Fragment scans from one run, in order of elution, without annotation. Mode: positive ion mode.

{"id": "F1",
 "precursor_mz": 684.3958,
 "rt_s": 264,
 "ms2": [[128.0653, 26], [270.1873, 999], [271.1890, 230], [271.2970, 28], [272.2020, 522], [273.2004, 54], [286.1876, 24], [295.0432, 21], [299.1081, 19], [437.1934, 87], [438.8593, 17], [557.2422, 21], [681.2662, 20]]}

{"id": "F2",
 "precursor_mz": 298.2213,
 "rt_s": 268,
 "ms2": [[95.0548, 44], [145.0577, 40], [159.0695, 278], [160.0738, 110], [172.0753, 336], [173.0836, 110], [183.0716, 46], [184.0733, 102], [185.0833, 38], [185.1960, 30], [186.0943, 97], [187.0918, 59], [196.0775, 32], [197.0823, 40], [198.0947, 44], [199.0918, 50], [203.1141, 40], [210.0951, 29], [212.1028, 47], [213.1178, 55], [214.1333, 36], [221.8404, 32], [224.1057, 46], [225.1087, 62], [238.0764, 41], [270.1795, 38], [296.2050, 106], [298.2216, 999]]}

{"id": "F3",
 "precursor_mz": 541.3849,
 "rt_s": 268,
 "ms2": [[172.0733, 14], [185.0945, 20], [200.1003, 10], [270.1874, 999], [271.1898, 173], [272.2019, 359], [273.2061, 43], [274.2072, 28]]}

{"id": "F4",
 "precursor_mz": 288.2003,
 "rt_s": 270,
 "ms2": [[103.0525, 24], [122.8544, 25], [133.0544, 55], [147.0656, 62], [158.0612, 80], [159.0694, 271], [160.0782, 47], [162.0567, 77], [163.0496, 28], [172.0808, 145], [173.0806, 29], [174.0551, 44], [175.0644, 186], [176.0656, 44], [177.0391, 41], [185.0801, 25], [186.0840, 149], [187.0803, 44], [188.0726, 39], [189.0764, 23], [197.0737, 29], [200.0774, 21], [206.9988, 21], [214.1243, 24], [216.1249, 21], [255.1101, 21], [286.1870, 293], [288.1970, 999]]}

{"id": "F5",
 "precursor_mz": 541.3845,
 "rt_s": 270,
 "ms2": [[185.0857, 17], [270.1871, 601], [271.1922, 94], [272.2041, 999], [273.2067, 114]]}

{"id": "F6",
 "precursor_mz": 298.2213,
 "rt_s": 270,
 "ms2": [[120.0587, 32], [146.0624, 29], [159.0697, 297], [160.0765, 62], [162.0597, 26], [168.0890, 31], [172.0756, 183], [173.0874, 60], [174.0832, 20], [183.0726, 20], [184.0785, 80], [185.0749, 38], [186.0964, 40], [194.9053, 23], [196.0817, 19], [198.0963, 54], [199.1101, 21], [206.9935, 19], [211.0975, 46], [213.1088, 25], [215.8158, 25], [224.1060, 54], [238.0965, 16], [294.9679, 20], [296.2064, 70], [298.2178, 999]]}

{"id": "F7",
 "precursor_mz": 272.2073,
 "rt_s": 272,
 "ms2": [[130.0666, 7], [145.0549, 7], [158.0600, 11], [159.0704, 267], [160.0739, 43], [168.0808, 18], [172.0760, 105], [173.0814, 26], [175.0620, 5], [184.0767, 137], [185.0836, 59], [186.0898, 29], [187.0922, 6], [198.0937, 9], [270.1871, 146], [272.2042, 999]]}

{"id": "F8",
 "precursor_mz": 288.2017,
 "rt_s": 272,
 "ms2": [[130.0671, 11], [144.0461, 6], [147.0683, 12], [158.0572, 39], [159.0688, 262], [160.0707, 36], [162.0562, 75], [163.0632, 8], [172.0765, 88], [173.0806, 12], [174.0668, 5], [175.0627, 65], [176.0673, 23], [177.0717, 9], [186.0906, 141], [187.0945, 14], [188.0717, 14], [198.0946, 6], [200.1067, 16], [202.0910, 11], [214.1211, 13], [215.1229, 6], [216.1185, 5], [228.1417, 14], [242.1520, 8], [270.1884, 15], [286.1975, 16], [288.1978, 999]]}

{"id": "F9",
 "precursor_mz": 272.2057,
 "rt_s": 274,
 "ms2": [[92.0647, 5], [130.0640, 14], [132.0853, 7], [145.0535, 12], [147.0764, 6], [158.0610, 17], [159.0690, 417], [159.1742, 6], [160.0738, 54], [162.0533, 6], [168.0823, 31], [169.0851, 7], [170.0665, 9], [172.0769, 222], [173.0835, 68], [174.0702, 7], [175.0627, 21], [183.0602, 7], [184.0753, 274], [185.0812, 128], [186.0923, 56], [187.1003, 6], [198.0918, 15], [199.0915, 14], [200.1010, 6], [242.1651, 6], [270.1874, 224], [272.2019, 999]]}

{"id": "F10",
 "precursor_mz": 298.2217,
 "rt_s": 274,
 "ms2": [[130.0640, 12], [144.0507, 10], [145.0546, 25], [154.0724, 11], [158.0627, 36], [159.0691, 300], [160.0724, 91], [168.0802, 10], [172.0765, 289], [173.0829, 142], [174.0884, 24], [175.0680, 10], [176.0709, 22], [183.0721, 18], [184.0756, 58], [185.0885, 16], [186.0903, 40], [187.1914, 10], [198.0932, 26], [199.0975, 41], [200.1151, 21], [210.0918, 33], [211.0964, 14], [226.1226, 11], [228.1405, 14], [248.1230, 13], [296.1987, 82], [298.2180, 999]]}

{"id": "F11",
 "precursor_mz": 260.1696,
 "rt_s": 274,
 "ms2": [[129.0628, 255], [144.0354, 284], [146.0598, 482], [147.0675, 390], [175.0630, 999], [176.0698, 276], [186.0555, 177], [188.0756, 652], [189.0794, 255], [202.0251, 170], [215.1321, 156], [234.9393, 184], [252.9556, 475], [258.1522, 284]]}

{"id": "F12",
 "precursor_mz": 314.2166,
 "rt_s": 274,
 "ms2": [[130.0754, 132], [146.0620, 81], [158.0598, 233], [159.0676, 469], [160.0770, 162], [172.0850, 74], [173.0833, 108], [175.0608, 395], [176.0711, 304], [183.0767, 84], [184.0777, 331], [186.0950, 189], [187.1003, 81], [188.0780, 273], [209.0890, 78], [211.1031, 74], [216.1013, 101], [225.8837, 138], [226.1153, 98], [227.0923, 71], [240.1360, 108], [245.1073, 108], [251.1240, 74], [272.1991, 91], [285.2011, 95], [296.2124, 162], [297.1824, 88], [314.2133, 999]]}

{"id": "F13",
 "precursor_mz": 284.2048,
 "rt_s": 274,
 "ms2": [[129.0628, 50], [144.0430, 65], [147.0668, 138], [159.0730, 228], [160.0795, 55], [168.0786, 160], [172.0756, 183], [174.0910, 88], [175.0668, 120], [184.0739, 356], [185.0844, 150], [186.0564, 320], [188.0716, 225], [202.0933, 65], [250.9321, 105], [269.9173, 55], [270.1791, 80], [284.2008, 999]]}

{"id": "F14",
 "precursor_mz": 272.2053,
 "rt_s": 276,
 "ms2": [[121.0520, 15], [146.0595, 11], [147.0728, 11], [156.0828, 24], [158.0616, 18], [159.0683, 365], [160.0693, 55], [168.0814, 24], [170.0586, 13], [172.0750, 205], [173.0804, 90], [174.0825, 11], [175.0635, 11], [182.0990, 13], [182.9386, 17], [183.0706, 22], [184.0759, 186], [185.0854, 110], [186.0911, 59], [187.0900, 13], [188.0734, 29], [198.0884, 15], [199.0940, 13], [205.1627, 11], [212.1043, 11], [240.9564, 13], [270.1851, 322], [272.2020, 999]]}

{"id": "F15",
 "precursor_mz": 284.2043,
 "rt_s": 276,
 "ms2": [[124.8614, 152], [146.0604, 171], [158.0588, 76], [159.0690, 352], [161.0405, 101], [168.0784, 98], [170.0692, 67], [172.0793, 450], [173.0832, 190], [174.0568, 393], [174.8065, 67], [175.0649, 638], [176.0729, 127], [184.0743, 342], [185.0811, 241], [186.0567, 999], [188.0723, 152], [197.0819, 89], [199.0879, 67], [200.0839, 101], [201.0719, 95], [202.0592, 82], [205.0532, 76], [216.9495, 73], [230.1337, 70], [239.9384, 140], [240.1587, 111], [284.2018, 796]]}

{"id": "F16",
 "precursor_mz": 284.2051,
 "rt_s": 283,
 "ms2": [[95.0546, 60], [120.0583, 54], [134.0558, 49], [146.0696, 60], [147.0673, 94], [154.0724, 54], [159.0705, 290], [160.0714, 78], [168.0884, 56], [169.1064, 54], [172.0745, 272], [173.0804, 111], [174.0621, 87], [175.0636, 254], [176.0645, 60], [183.0680, 58], [184.0755, 433], [185.0851, 236], [186.0573, 996], [187.0527, 109], [188.0718, 169], [198.0887, 92], [200.0771, 132], [201.0749, 53], [202.0872, 181], [227.1499, 74], [265.9525, 54], [284.2011, 999]]}

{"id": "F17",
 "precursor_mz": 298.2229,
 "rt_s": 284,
 "ms2": [[130.0731, 5], [145.0496, 16], [146.0563, 9], [154.0643, 5], [158.0628, 28], [159.0689, 351], [160.0736, 53], [161.0731, 6], [168.0873, 8], [172.0763, 384], [173.0829, 94], [174.0856, 14], [183.0645, 18], [184.0761, 71], [185.0870, 18], [186.0919, 46], [197.0802, 8], [198.0923, 27], [199.0982, 7], [200.1070, 14], [210.0957, 21], [211.0948, 6], [212.1066, 10], [224.1131, 9], [242.1581, 6], [248.7958, 5], [296.2022, 46], [298.2191, 999]]}

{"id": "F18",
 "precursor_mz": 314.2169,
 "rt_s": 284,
 "ms2": [[98.9780, 43], [104.9958, 51], [146.0618, 64], [154.0643, 46], [159.0677, 327], [160.0749, 138], [162.0517, 76], [170.0857, 44], [172.0758, 206], [173.0742, 134], [174.0592, 59], [175.0647, 245], [176.0775, 85], [184.0778, 153], [185.0813, 88], [198.0927, 76], [200.1007, 51], [210.0945, 110], [212.1006, 44], [222.9424, 44], [230.1278, 68], [245.0999, 65], [246.1087, 53], [272.1900, 58], [296.2378, 78], [297.2053, 43], [312.2274, 75], [314.2133, 999]]}

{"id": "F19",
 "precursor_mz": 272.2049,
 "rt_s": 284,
 "ms2": [[104.0574, 84], [130.0783, 69], [131.0543, 98], [145.0544, 105], [158.0615, 138], [159.0681, 701], [160.0712, 91], [161.0970, 69], [168.0765, 65], [172.0787, 596], [173.0795, 127], [174.0908, 113], [177.0892, 113], [184.0749, 784], [185.0784, 236], [186.0895, 109], [214.1234, 98], [252.8640, 134], [270.1872, 999], [270.2745, 134]]}

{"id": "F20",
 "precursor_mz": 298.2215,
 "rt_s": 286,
 "ms2": [[105.0349, 26], [130.0637, 28], [143.0729, 29], [145.0513, 38], [158.0641, 47], [159.0691, 452], [160.0743, 70], [161.0635, 26], [172.0771, 386], [173.0800, 79], [183.0688, 270], [184.0758, 250], [185.0823, 191], [186.0861, 50], [196.0763, 87], [197.0835, 70], [198.0891, 131], [199.0927, 84], [210.0916, 356], [211.0985, 61], [212.1058, 33], [214.1232, 31], [224.1067, 65], [225.0410, 29], [225.1062, 33], [246.7790, 28], [296.2010, 808], [298.2187, 999]]}

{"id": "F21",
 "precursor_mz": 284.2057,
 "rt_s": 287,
 "ms2": [[130.0637, 87], [146.0639, 257], [147.0648, 61], [158.0575, 43], [158.9361, 37], [159.0706, 430], [160.0554, 28], [168.0882, 41], [172.0790, 157], [174.0590, 139], [175.0638, 282], [176.0727, 108], [184.0748, 425], [185.0841, 193], [186.0580, 786], [187.0633, 37], [188.0702, 195], [190.0848, 35], [192.0583, 36], [198.0900, 83], [200.0694, 88], [202.0892, 108], [212.1226, 41], [214.0878, 121], [227.0919, 38], [230.1954, 40], [242.1250, 31], [284.2030, 999]]}

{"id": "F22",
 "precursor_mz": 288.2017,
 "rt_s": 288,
 "ms2": [[133.0493, 18], [146.0604, 133], [147.0675, 199], [159.0683, 35], [162.0569, 20], [172.0782, 31], [174.0571, 42], [175.0639, 999], [176.0677, 134], [186.0573, 344], [187.0625, 34], [188.0718, 300], [189.0789, 72], [200.0911, 23], [201.0785, 29], [202.0896, 33], [286.1855, 317]]}

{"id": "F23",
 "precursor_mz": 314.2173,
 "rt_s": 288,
 "ms2": [[144.0428, 116], [146.0647, 459], [158.0614, 112], [159.0698, 466], [160.0712, 153], [172.0802, 194], [173.0812, 200], [175.0638, 221], [176.0714, 99], [182.9988, 102], [184.0760, 109], [185.0740, 112], [186.0889, 228], [188.0740, 503], [189.0755, 99], [199.1001, 231], [200.1077, 231], [203.0953, 187], [210.0945, 194], [226.1133, 116], [227.1026, 139], [228.1350, 116], [240.1455, 112], [245.1148, 197], [272.2046, 109], [299.0639, 102], [312.2314, 880], [314.2138, 999]]}

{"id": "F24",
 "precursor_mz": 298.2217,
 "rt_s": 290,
 "ms2": [[67.0546, 20], [130.0711, 23], [145.0578, 19], [156.0725, 23], [159.0698, 244], [160.0740, 58], [167.0075, 22], [168.0800, 123], [170.0774, 21], [172.0762, 246], [173.0770, 84], [174.0824, 20], [176.0644, 24], [184.0763, 424], [185.0848, 196], [186.0924, 115], [188.0691, 21], [194.0867, 20], [196.0719, 20], [197.0849, 29], [198.0905, 41], [200.1100, 22], [210.0929, 64], [213.1079, 23], [216.9682, 27], [228.1403, 25], [296.2025, 73], [298.2181, 999]]}

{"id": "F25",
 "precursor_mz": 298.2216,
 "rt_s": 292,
 "ms2": [[130.0637, 11], [144.0390, 16], [145.0543, 24], [147.0339, 11], [158.0623, 39], [159.0687, 202], [160.0702, 26], [168.0825, 31], [171.0596, 12], [172.0766, 124], [173.0849, 27], [183.0677, 15], [184.0769, 295], [185.0847, 245], [186.0868, 62], [196.0706, 17], [198.0913, 35], [210.0898, 15], [211.0970, 23], [212.1020, 14], [224.1067, 12], [226.1228, 26], [236.8479, 13], [240.1455, 12], [248.9365, 11], [286.1659, 11], [296.1988, 83], [298.2177, 999]]}

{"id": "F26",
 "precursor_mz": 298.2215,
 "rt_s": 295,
 "ms2": [[145.0467, 8], [146.0553, 31], [158.0915, 13], [159.0683, 226], [160.0697, 27], [168.0797, 80], [169.0897, 13], [170.0941, 21], [172.0757, 213], [173.0803, 32], [183.0699, 20], [184.0752, 279], [185.0834, 169], [186.0875, 57], [186.9344, 9], [196.0771, 10], [197.0817, 15], [198.0886, 43], [210.0917, 28], [211.0973, 15], [213.1079, 9], [214.1327, 9], [218.0116, 12], [228.1383, 9], [275.8660, 12], [292.0727, 11], [296.2003, 41], [298.2182, 999]]}

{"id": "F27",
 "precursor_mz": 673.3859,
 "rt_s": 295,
 "ms2": [[130.0565, 60], [168.0635, 56], [169.0482, 94], [171.1431, 83], [203.0227, 67], [211.1305, 306], [229.1522, 73], [245.0499, 77], [263.0600, 62], [272.1626, 65], [315.1049, 410], [316.1059, 133], [333.1166, 83], [337.1540, 65], [342.1700, 62], [357.1994, 112], [359.1899, 60], [381.2624, 477], [382.2660, 150], [391.1731, 67], [445.7361, 69], [503.2455, 221], [504.2388, 146], [516.1255, 67], [527.3127, 125], [537.2127, 92], [543.9015, 65], [673.3780, 999]]}

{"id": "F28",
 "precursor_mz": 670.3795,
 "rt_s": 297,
 "ms2": [[153.0532, 100], [153.1321, 94], [159.0004, 131], [169.0481, 94], [171.1419, 108], [185.0076, 96], [189.0229, 73], [191.0174, 150], [211.1243, 136], [239.0798, 102], [245.0263, 106], [263.0450, 77], [272.1414, 79], [281.1632, 81], [287.1079, 111], [315.1031, 872], [316.1099, 102], [357.1816, 94], [373.1547, 217], [381.2619, 999], [391.1724, 284], [409.1795, 179], [477.2104, 90], [503.2432, 165], [519.2044, 181], [527.3160, 271], [537.2156, 328], [561.2844, 140]]}

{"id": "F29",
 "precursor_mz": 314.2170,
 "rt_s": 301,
 "ms2": [[146.0592, 131], [147.0623, 50], [159.0708, 140], [160.0747, 54], [161.0487, 43], [172.0772, 161], [173.0833, 46], [174.0511, 184], [175.0610, 616], [176.0679, 74], [177.0639, 44], [188.0727, 214], [189.0761, 156], [192.9696, 47], [193.9004, 64], [196.0810, 47], [200.1047, 80], [202.0836, 103], [203.1047, 76], [227.0957, 84], [228.1033, 70], [245.1107, 133], [258.2238, 56], [259.0849, 50], [268.2026, 47], [272.1874, 47], [312.2294, 294], [314.2126, 999]]}

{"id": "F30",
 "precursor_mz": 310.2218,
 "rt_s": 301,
 "ms2": [[146.0666, 151], [156.0885, 130], [159.0684, 375], [162.0532, 172], [172.0784, 999], [175.0627, 265], [183.0725, 359], [184.0698, 354], [185.0851, 380], [186.0938, 156], [188.0692, 156], [193.0759, 177], [198.0902, 125], [199.0785, 203], [200.1000, 177], [204.0050, 135], [210.0938, 338], [212.1087, 213], [214.0956, 203], [221.1097, 146], [224.1080, 302], [225.1179, 255], [227.1073, 182], [245.1136, 239], [264.2195, 135], [269.1063, 135], [272.2260, 130], [290.1807, 146]]}

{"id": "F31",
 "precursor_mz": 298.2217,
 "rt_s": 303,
 "ms2": [[145.0550, 7], [146.0643, 5], [158.0632, 5], [159.0698, 174], [160.0740, 18], [162.0456, 5], [168.0797, 30], [169.0863, 5], [172.0765, 141], [173.0795, 36], [183.0749, 10], [184.0771, 414], [185.0838, 275], [186.0929, 63], [187.0978, 26], [196.0727, 5], [198.0928, 30], [199.0998, 21], [200.1006, 7], [214.1217, 12], [229.1339, 6], [298.2197, 999]]}

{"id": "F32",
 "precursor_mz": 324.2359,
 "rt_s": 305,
 "ms2": [[70.9994, 68], [157.0938, 74], [158.0540, 110], [159.0704, 181], [160.0836, 71], [161.0085, 59], [172.0788, 715], [184.0772, 732], [185.0833, 450], [186.0926, 231], [187.1093, 56], [197.0787, 113], [198.0951, 702], [199.0964, 178], [210.0860, 80], [213.1179, 86], [224.1153, 71], [225.1144, 86], [227.0927, 130], [228.1409, 89], [237.1136, 83], [245.1105, 190], [255.2320, 80], [296.2168, 62], [305.1025, 62], [324.2362, 999]]}

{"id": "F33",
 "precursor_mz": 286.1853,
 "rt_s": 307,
 "ms2": [[130.0640, 51], [146.0614, 133], [147.0570, 66], [149.0117, 51], [159.0570, 52], [172.0726, 52], [175.0622, 593], [176.0695, 54], [177.0929, 56], [177.8197, 44], [183.0744, 52], [184.0843, 63], [185.0784, 47], [186.0556, 999], [187.0691, 94], [188.0657, 157], [189.0787, 91], [200.0731, 171], [201.0751, 44], [214.0915, 61], [223.0665, 35], [228.1021, 52], [243.1084, 51], [255.8633, 37], [269.1116, 40], [277.0747, 35], [284.1976, 40], [284.3369, 44]]}

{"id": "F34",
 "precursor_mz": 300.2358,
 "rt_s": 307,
 "ms2": [[130.0713, 62], [158.0569, 89], [159.0686, 547], [160.0768, 180], [169.0982, 86], [172.0780, 632], [173.0869, 213], [175.0596, 65], [184.0759, 304], [185.0841, 375], [186.0865, 112], [186.2272, 112], [188.0693, 92], [198.0855, 103], [202.0796, 80], [203.0321, 86], [214.1237, 80], [223.0665, 74], [228.1213, 71], [240.2349, 100], [253.1382, 68], [256.1795, 65], [264.1263, 97], [275.1153, 74], [277.0747, 68], [295.0875, 71], [298.2173, 999], [298.3427, 148]]}

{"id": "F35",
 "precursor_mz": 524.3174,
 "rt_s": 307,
 "ms2": [[71.0852, 160], [85.0308, 247], [129.0483, 98], [147.0033, 87], [153.1246, 91], [171.1385, 109], [186.8737, 145], [191.0178, 109], [209.0918, 113], [211.1284, 494], [245.0403, 120], [246.1191, 113], [268.2967, 94], [287.1205, 98], [289.1611, 124], [301.1293, 91], [305.1209, 211], [315.1594, 120], [318.1197, 127], [326.3002, 145], [357.1872, 527], [373.2294, 156], [381.2620, 999], [382.2526, 109], [391.1670, 94], [393.6851, 109], [397.2850, 102], [433.2457, 131]]}

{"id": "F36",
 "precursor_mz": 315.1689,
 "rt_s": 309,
 "ms2": [[71.0477, 216], [147.0575, 194], [153.0221, 268], [160.0796, 231], [161.0812, 209], [162.0778, 194], [167.0408, 291], [171.0351, 268], [174.0744, 254], [175.0650, 820], [176.0647, 246], [186.0683, 216], [188.0694, 581], [188.1306, 194], [189.0726, 492], [193.0406, 239], [202.0797, 358], [203.0347, 194], [207.0605, 201], [209.0794, 649], [245.1103, 999], [246.1142, 328], [249.1182, 224], [263.1184, 485], [272.2052, 209], [281.1213, 209], [296.3497, 268], [297.3321, 201]]}

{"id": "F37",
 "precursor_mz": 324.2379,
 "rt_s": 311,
 "ms2": [[119.0827, 112], [120.0445, 112], [159.0687, 489], [160.0777, 173], [168.0886, 85], [172.0769, 788], [173.0790, 88], [174.9922, 95], [183.0721, 190], [184.0734, 313], [185.0834, 119], [186.0904, 105], [196.0785, 102], [197.1000, 95], [198.0910, 802], [200.1002, 160], [207.8100, 146], [210.0910, 173], [211.0940, 143], [224.1151, 82], [227.1405, 109], [245.1143, 78], [253.1586, 122], [271.1302, 116], [273.0682, 78], [281.0892, 92], [297.0508, 82], [324.2333, 999]]}

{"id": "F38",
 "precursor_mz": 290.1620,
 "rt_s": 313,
 "ms2": [[98.9745, 38], [104.0538, 41], [135.0836, 34], [147.0704, 64], [175.0618, 312], [176.0639, 47], [188.0658, 186], [202.0850, 38], [203.0503, 37], [215.1229, 38], [221.0871, 49], [245.1133, 71], [264.1161, 35], [287.1932, 37], [288.1948, 999]]}

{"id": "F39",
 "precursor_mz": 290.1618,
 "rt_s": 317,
 "ms2": [[98.9781, 40], [120.0443, 53], [125.0681, 47], [133.0290, 41], [146.0620, 43], [147.0651, 36], [163.0772, 46], [169.0733, 56], [174.0574, 53], [175.0659, 158], [177.0385, 41], [188.0695, 53], [189.0698, 49], [197.0730, 35], [201.1111, 52], [203.0683, 33], [209.0831, 65], [213.0895, 33], [216.0586, 36], [221.0784, 46], [227.1005, 76], [228.0923, 44], [245.0402, 50], [245.1142, 157], [246.1116, 35], [263.1170, 122], [287.2132, 46], [288.1949, 999]]}

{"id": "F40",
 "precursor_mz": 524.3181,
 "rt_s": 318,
 "ms2": [[85.0284, 259], [98.9742, 87], [116.9844, 70], [153.1297, 283], [158.9975, 165], [169.0452, 121], [203.0220, 72], [211.1328, 831], [245.0439, 140], [245.1069, 359], [263.0440, 154], [263.1223, 319], [281.1303, 217], [282.1372, 112], [287.1172, 220], [305.1264, 184], [317.1332, 98], [323.1414, 73], [329.1314, 84], [331.1395, 105], [349.1465, 77], [357.1874, 964], [381.2626, 999], [391.1615, 130], [409.1701, 173], [415.2338, 180], [423.2710, 91], [433.2527, 79]]}

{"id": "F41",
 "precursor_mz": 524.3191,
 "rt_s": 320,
 "ms2": [[85.0290, 159], [98.9867, 75], [111.0434, 84], [154.1278, 82], [182.9473, 77], [185.0136, 123], [186.9781, 77], [187.0598, 112], [203.0212, 106], [203.0983, 99], [211.1337, 800], [227.0978, 123], [245.0392, 106], [246.0289, 75], [263.1154, 256], [269.1087, 88], [277.0990, 77], [287.1132, 137], [315.8951, 88], [317.1311, 192], [320.2033, 90], [323.1359, 97], [347.1521, 137], [357.1866, 999], [381.2619, 948], [382.2550, 77], [400.3269, 82], [415.2393, 90]]}

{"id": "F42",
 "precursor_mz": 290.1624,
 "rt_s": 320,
 "ms2": [[85.1013, 45], [108.9976, 32], [110.9695, 68], [128.9903, 42], [140.9917, 36], [147.0650, 29], [152.9746, 32], [154.9995, 36], [175.0626, 110], [176.0679, 68], [177.0639, 44], [186.0554, 39], [188.0730, 120], [189.0668, 51], [191.0265, 33], [199.0374, 54], [199.1094, 33], [203.0955, 38], [209.0889, 45], [216.0961, 46], [221.1096, 32], [227.0634, 29], [231.0863, 41], [245.1011, 116], [259.0849, 39], [263.1168, 88], [287.1729, 42], [288.1954, 999]]}

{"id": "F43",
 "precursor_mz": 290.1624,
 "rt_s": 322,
 "ms2": [[134.9949, 45], [135.0838, 60], [146.0622, 122], [147.0673, 99], [174.9502, 39], [175.0661, 194], [176.0643, 140], [178.1345, 54], [188.0730, 74], [189.0765, 47], [202.0798, 62], [221.0721, 47], [223.1620, 54], [245.1105, 83], [266.1194, 68], [287.1813, 89], [288.1987, 999]]}

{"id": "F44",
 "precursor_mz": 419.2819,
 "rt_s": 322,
 "ms2": [[112.0534, 82], [191.9795, 64], [199.0918, 85], [202.1161, 72], [265.3297, 56], [269.1433, 58], [283.3488, 72], [286.1776, 80], [286.9761, 72], [288.9989, 58], [293.1388, 87], [297.2861, 61], [301.0080, 90], [307.0153, 148], [307.1098, 87], [308.0265, 50], [309.1574, 87], [336.9443, 64], [368.1860, 58], [395.1667, 82], [416.2720, 56], [417.2870, 61], [419.2769, 999]]}

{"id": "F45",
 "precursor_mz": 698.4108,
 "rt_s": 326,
 "ms2": [[174.0152, 189], [180.0277, 148], [185.0195, 136], [201.0116, 115], [211.0937, 119], [222.0298, 136], [238.1251, 127], [245.0322, 378], [259.1258, 127], [263.1118, 123], [295.1200, 115], [307.2097, 148], [313.1481, 127], [315.0991, 555], [316.0989, 140], [330.0179, 148], [369.2989, 123], [373.1521, 132], [375.1031, 160], [405.8937, 132], [409.2931, 999], [410.1038, 119], [410.2974, 210], [422.2878, 144], [444.2707, 148], [507.2872, 119], [555.3599, 189], [571.3082, 132]]}

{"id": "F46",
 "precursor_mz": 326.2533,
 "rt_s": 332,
 "ms2": [[124.9471, 404], [150.1265, 202], [153.0063, 343], [159.0662, 999], [160.0796, 283], [166.9666, 283], [168.0886, 242], [172.0715, 212], [173.0835, 272], [184.0786, 515], [185.0832, 232], [186.0904, 323], [190.0375, 323], [198.0856, 626], [199.0916, 303], [211.1310, 202], [214.1145, 252], [217.0907, 232], [221.1099, 242], [227.8712, 394], [228.1214, 293], [243.1682, 363], [245.1084, 272], [247.1402, 242], [251.1747, 363], [255.1343, 303], [263.1123, 484], [291.1481, 272]]}

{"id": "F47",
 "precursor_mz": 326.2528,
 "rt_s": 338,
 "ms2": [[95.0175, 84], [143.0048, 74], [159.0690, 275], [170.0613, 67], [172.0789, 352], [184.0793, 283], [185.0139, 59], [185.0807, 134], [186.0887, 79], [186.2210, 69], [196.0864, 114], [199.0648, 92], [213.0341, 72], [221.1036, 129], [228.1602, 64], [231.0823, 59], [245.1005, 72], [247.0749, 67], [253.1046, 64], [256.1288, 79], [259.0912, 79], [263.1193, 129], [271.1234, 55], [272.9842, 87], [273.1462, 52], [303.1906, 57], [310.3466, 64], [326.2494, 999]]}

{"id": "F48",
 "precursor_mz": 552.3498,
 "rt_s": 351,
 "ms2": [[86.0271, 175], [102.0969, 151], [110.9764, 166], [111.0771, 136], [169.0539, 136], [185.0138, 141], [187.0517, 161], [199.1726, 151], [211.1345, 551], [221.0989, 146], [222.0207, 161], [226.0947, 161], [239.1375, 136], [245.1303, 132], [263.1123, 171], [273.1341, 302], [297.1387, 175], [305.1273, 244], [313.1285, 156], [331.1426, 156], [357.1882, 448], [385.2404, 288], [391.1726, 224], [409.2921, 999], [410.3191, 132], [425.2590, 146], [452.2335, 156], [550.6304, 229]]}

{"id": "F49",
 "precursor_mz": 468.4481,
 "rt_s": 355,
 "ms2": [[85.0677, 49], [86.0682, 37], [88.0724, 36], [102.0923, 115], [123.1153, 37], [213.1636, 36], [222.1056, 58], [227.8129, 34], [311.2933, 415], [311.6718, 31], [312.2996, 146], [313.2886, 39], [327.8557, 36], [328.3212, 146], [329.3295, 57], [357.7656, 32], [366.3036, 31], [366.7063, 28], [368.3503, 999], [369.3641, 211], [370.3584, 97], [393.4313, 35], [411.0849, 27], [412.3653, 41], [419.1887, 41], [427.3189, 49], [444.9960, 34], [468.4440, 255]]}

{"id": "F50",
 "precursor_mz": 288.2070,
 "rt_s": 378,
 "ms2": [[121.0874, 63], [133.0543, 45], [146.0584, 54], [149.0742, 61], [174.0578, 102], [175.0641, 351], [176.0649, 86], [183.0770, 54], [186.0567, 233], [187.0570, 138], [188.0609, 79], [188.1571, 45], [189.0762, 136], [198.0858, 66], [202.0890, 68], [212.1141, 61], [223.1526, 45], [228.1024, 59], [230.1479, 48], [258.1732, 50], [259.1786, 61], [260.1639, 66], [261.1415, 61], [272.2006, 156], [273.2045, 106], [286.1866, 324], [288.2076, 999]]}

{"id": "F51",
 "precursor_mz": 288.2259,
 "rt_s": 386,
 "ms2": [[130.0714, 48], [146.0622, 29], [148.1107, 30], [160.0668, 40], [162.0565, 33], [172.0788, 68], [174.0565, 39], [175.0643, 280], [176.0648, 37], [184.0701, 27], [186.0574, 404], [187.0524, 29], [188.0743, 30], [189.0827, 47], [190.0766, 37], [200.0643, 59], [202.0862, 27], [215.1512, 30], [216.1527, 26], [230.1545, 44], [243.1584, 69], [257.1806, 38], [258.1884, 33], [270.2320, 23], [272.2049, 225], [273.2072, 145], [286.1841, 411], [288.2252, 999]]}

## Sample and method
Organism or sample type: Pseudomonas aeruginosa
MS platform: microTOF LC
Study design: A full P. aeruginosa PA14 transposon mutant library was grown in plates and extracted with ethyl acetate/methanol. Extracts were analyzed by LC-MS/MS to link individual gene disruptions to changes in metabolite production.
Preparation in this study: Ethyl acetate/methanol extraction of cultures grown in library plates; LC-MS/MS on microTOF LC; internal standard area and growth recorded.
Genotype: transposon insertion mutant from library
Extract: ethyl acetate/methanol
Strain: PA14
Project: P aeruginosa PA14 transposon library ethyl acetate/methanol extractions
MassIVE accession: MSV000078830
